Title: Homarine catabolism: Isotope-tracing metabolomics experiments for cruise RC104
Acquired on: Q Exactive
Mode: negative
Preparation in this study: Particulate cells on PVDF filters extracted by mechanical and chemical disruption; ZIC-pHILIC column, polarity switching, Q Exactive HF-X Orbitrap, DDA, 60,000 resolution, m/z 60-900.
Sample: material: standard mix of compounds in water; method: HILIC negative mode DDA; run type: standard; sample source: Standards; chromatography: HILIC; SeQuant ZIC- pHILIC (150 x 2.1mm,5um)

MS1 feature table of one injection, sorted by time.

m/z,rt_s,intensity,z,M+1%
62.9994,1283,1.2e4,-,-
89.9796,1283,1.1e4,-,-
159.0303,1285,2.1e4,-,-
203.0570,1285,2.0e4,-,-
67.0289,1286,2.5e4,-,-
134.9875,1286,1.1e4,-,-
211.9116,1289,5.4e4,-,-
121.0283,1289,5.0e4,-,-
212.2364,1289,4.3e4,-,-
61.0362,1289,3.7e4,-,-
127.0138,1289,1.7e4,-,-
93.0001,1289,1.6e4,-,-
119.0351,1289,1.3e4,-,-
188.0935,1289,1.3e4,-,-
72.0078,1289,1.2e4,-,-
152.0819,1289,1.0e4,-,-
79.0289,1290,2.0e4,-,-
212.8757,1290,1.8e4,-,-
93.0275,1290,1.6e4,-,-
243.0997,1290,1.3e4,-,-
147.0554,1291,2.0e4,-,-
230.1043,1291,1.9e4,-,-
148.0619,1291,1.9e4,-,-
219.0884,1291,1.9e4,-,-
165.0408,1291,1.7e4,-,-
166.9515,1291,1.7e4,-,-
172.0508,1291,1.5e4,-,-
123.0665,1291,1.4e4,-,-
158.0715,1291,1.3e4,-,-
160.9485,1291,1.2e4,-,-
319.3868,1291,1.2e4,-,-
208.9494,1292,4.1e4,-,-
203.0932,1292,2.4e4,-,-
212.1326,1292,2.3e4,-,-
162.0300,1292,2.2e4,-,-
172.0702,1292,1.9e4,-,-
152.9539,1292,1.7e4,-,-
300.9241,1292,1.6e4,-,-
176.0570,1292,1.3e4,-,-
119.0477,1292,1.2e4,-,-
